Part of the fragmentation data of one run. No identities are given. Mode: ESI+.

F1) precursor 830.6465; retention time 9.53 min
m/z = 173.153; 231.194; 175.132; 233.175; 327.758; 232.194; 117.090; 298.739; 289.235; 115.109; 356.779; 502.869; 827.111; 291.213; 347.279; 414.825; 330.238; 243.172
relative abundance = 100; 78; 36; 36; 33; 29; 28; 28; 27; 24; 23; 23; 23; 23; 22; 20; 18; 18

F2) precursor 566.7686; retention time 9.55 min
m/z = 561.410; 117.091; 561.078; 565.102; 559.425; 173.152; 551.538; 233.175; 559.755; 563.063; 214.154; 289.242; 269.721; 560.105; 564.506; 301.220; 243.174; 552.538
relative abundance = 100; 78; 72; 70; 59; 58; 45; 44; 41; 34; 33; 29; 28; 27; 27; 25; 24; 24

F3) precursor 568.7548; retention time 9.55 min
m/z = 567.088; 566.753; 561.080; 561.409; 561.745; 117.091; 272.193; 563.058; 562.722; 560.095; 173.153; 214.152; 551.537; 243.176; 289.236; 562.075; 233.174; 563.391
relative abundance = 100; 95; 62; 50; 38; 38; 36; 31; 30; 30; 29; 25; 24; 23; 22; 22; 22; 22

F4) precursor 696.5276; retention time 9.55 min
m/z = 693.532; 694.031; 694.857; 694.534; 173.154; 233.174; 117.090; 115.111; 231.195; 298.739; 175.133; 269.719; 685.010; 301.214; 357.283; 685.521; 361.935; 686.013
relative abundance = 100; 71; 40; 33; 24; 23; 17; 16; 16; 14; 12; 12; 11; 10; 9; 9; 8; 8

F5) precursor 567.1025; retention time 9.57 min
m/z = 561.078; 561.411; 214.154; 559.759; 561.750; 559.426; 173.153; 565.103; 115.112; 233.174; 272.195; 562.730; 551.542; 117.089; 565.431; 560.099; 175.131; 298.739
relative abundance = 100; 87; 80; 65; 64; 61; 57; 49; 47; 40; 36; 35; 35; 32; 32; 28; 26; 25

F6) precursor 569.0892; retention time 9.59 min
m/z = 567.087; 566.751; 561.412; 567.423; 173.152; 561.747; 561.077; 563.393; 117.091; 562.731; 563.064; 233.174; 115.110; 243.176; 269.717; 231.195; 564.381; 272.199
relative abundance = 100; 72; 69; 59; 55; 42; 34; 33; 33; 32; 31; 30; 26; 22; 21; 19; 18; 17

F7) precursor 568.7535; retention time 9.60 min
m/z = 567.088; 566.752; 561.077; 561.413; 561.745; 559.759; 243.175; 562.075; 231.194; 563.387; 233.173; 330.240; 115.112; 173.152; 563.061; 560.093; 269.720; 301.217
relative abundance = 100; 99; 88; 65; 32; 31; 30; 28; 27; 26; 25; 24; 24; 22; 22; 21; 20; 19

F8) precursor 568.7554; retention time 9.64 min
m/z = 567.088; 566.755; 561.412; 561.076; 561.746; 562.727; 173.152; 243.176; 233.173; 559.756; 301.218; 214.153; 272.198; 563.064; 327.759; 562.081; 330.240; 175.132
relative abundance = 100; 83; 46; 46; 39; 36; 34; 32; 25; 23; 22; 20; 18; 17; 14; 14; 14; 14

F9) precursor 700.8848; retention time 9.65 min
m/z = 173.153; 695.190; 694.854; 117.091; 175.132; 115.111; 233.175; 695.530; 231.195; 696.846; 696.512; 697.174; 697.510; 371.235; 695.862; 313.197; 429.286; 487.319
relative abundance = 100; 59; 53; 45; 42; 37; 33; 33; 30; 21; 20; 18; 18; 15; 15; 14; 13; 13

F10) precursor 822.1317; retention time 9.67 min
m/z = 173.153; 117.090; 231.196; 819.597; 819.261; 289.233; 115.112; 233.174; 467.308; 175.133; 262.197; 820.584; 818.923; 820.067; 465.341; 291.218; 349.263; 173.120
relative abundance = 100; 70; 49; 45; 41; 35; 31; 31; 26; 24; 23; 22; 22; 21; 21; 20; 20; 20

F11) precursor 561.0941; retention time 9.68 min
m/z = 173.153; 559.426; 233.174; 214.157; 269.717; 298.740; 117.090; 115.111; 301.220; 175.133; 231.194; 272.197; 347.273; 330.233; 243.178; 327.757; 303.896; 251.184
relative abundance = 100; 74; 59; 57; 57; 52; 51; 49; 37; 33; 26; 25; 25; 24; 23; 23; 22; 21

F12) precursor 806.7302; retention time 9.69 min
m/z = 283.262; 173.154; 269.717; 115.110; 327.756; 241.200; 231.195; 117.089; 284.266; 801.099; 804.698; 801.604; 298.735; 233.175; 101.099; 385.807; 272.197; 157.122
relative abundance = 100; 81; 41; 39; 27; 26; 25; 24; 23; 23; 22; 21; 19; 18; 17; 15; 15; 13

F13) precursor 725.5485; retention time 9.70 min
m/z = 723.551; 723.055; 722.550; 721.867; 722.200; 723.181; 115.112; 714.542; 173.152; 723.855; 721.527; 705.499; 117.091; 714.037; 231.194; 722.625; 174.154; 371.237
relative abundance = 100; 87; 86; 57; 47; 25; 21; 18; 18; 17; 15; 12; 11; 11; 9; 8; 8; 8

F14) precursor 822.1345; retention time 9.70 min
m/z = 231.195; 173.154; 819.270; 175.132; 115.113; 819.593; 233.173; 347.278; 819.927; 117.092; 820.585; 389.252; 818.605; 465.339; 289.246; 795.533; 115.074; 291.216
relative abundance = 100; 84; 67; 50; 39; 32; 29; 29; 28; 27; 26; 24; 22; 19; 19; 19; 18; 18

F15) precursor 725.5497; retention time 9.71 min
m/z = 723.053; 722.552; 721.860; 723.551; 722.200; 723.192; 173.152; 723.849; 117.092; 721.537; 714.035; 705.494; 706.503; 714.536; 174.154; 722.318; 115.111; 715.042
relative abundance = 100; 95; 40; 38; 27; 24; 22; 16; 13; 13; 10; 9; 8; 7; 7; 7; 6; 6

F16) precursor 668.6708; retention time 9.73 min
m/z = 264.267; 648.626; 665.565; 650.653; 332.212; 666.581; 290.790; 427.298; 270.275; 651.646; 667.136; 231.200; 233.168; 310.247; 542.701; 97.100; 185.130; 247.179
relative abundance = 100; 70; 67; 62; 55; 52; 51; 45; 43; 39; 38; 36; 36; 36; 36; 35; 35; 35

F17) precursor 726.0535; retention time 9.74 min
m/z = 723.054; 723.555; 722.552; 723.188; 115.113; 173.154; 724.186; 721.857; 724.055; 117.092; 722.198; 724.553; 715.051; 231.197; 723.861; 722.864; 705.499; 174.153
relative abundance = 100; 80; 55; 19; 18; 17; 17; 16; 15; 14; 10; 10; 9; 9; 8; 7; 7; 7

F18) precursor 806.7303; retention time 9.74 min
m/z = 283.264; 269.717; 284.265; 801.606; 115.077; 805.127; 804.080; 299.248; 231.194; 538.420; 327.760; 804.628; 233.175; 347.282; 801.090; 802.093; 289.240; 291.222
relative abundance = 100; 27; 25; 23; 20; 17; 16; 15; 15; 14; 13; 13; 13; 13; 13; 13; 12; 12

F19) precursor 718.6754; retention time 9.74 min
m/z = 173.153; 233.174; 327.762; 298.740; 117.090; 272.198; 714.536; 289.236; 214.153; 283.263; 231.195; 243.176; 269.719; 291.219; 270.221; 174.157; 175.132; 405.320
relative abundance = 100; 71; 62; 50; 49; 49; 43; 42; 41; 38; 36; 31; 31; 31; 28; 26; 25; 25

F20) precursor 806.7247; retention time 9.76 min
m/z = 283.263; 327.759; 173.153; 175.129; 284.264; 115.111; 233.171; 804.632; 804.596; 801.091; 109.100; 805.128; 299.249; 802.600; 279.225; 117.090; 801.589; 233.205
relative abundance = 100; 20; 18; 17; 17; 14; 12; 12; 12; 11; 11; 10; 10; 10; 9; 9; 9; 9

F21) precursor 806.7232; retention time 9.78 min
m/z = 283.261; 173.152; 284.268; 289.236; 804.616; 269.723; 231.198; 301.222; 328.260; 444.833; 804.082; 214.151; 233.169; 327.766; 356.783; 424.319; 791.229; 387.239
relative abundance = 100; 33; 33; 25; 21; 18; 16; 16; 14; 10; 10; 9; 9; 9; 9; 9; 9; 9

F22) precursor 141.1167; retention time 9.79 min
m/z = 141.113; 112.087; 98.070; 116.977
relative abundance = 100; 23; 11; 5

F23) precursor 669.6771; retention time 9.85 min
m/z = 650.643; 651.652; 648.620; 283.276; 264.269; 368.392; 282.278; 649.625; 427.298; 117.070; 464.893; 451.366; 215.145; 254.249; 318.296; 583.782; 96.090; 109.096
relative abundance = 100; 85; 77; 71; 59; 56; 50; 44; 41; 40; 40; 38; 37; 37; 37; 37; 35; 34

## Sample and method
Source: Homo sapiens
MS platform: maXis
Preparation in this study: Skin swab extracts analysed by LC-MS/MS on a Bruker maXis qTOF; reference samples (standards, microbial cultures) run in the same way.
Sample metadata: material: skin swab
Project: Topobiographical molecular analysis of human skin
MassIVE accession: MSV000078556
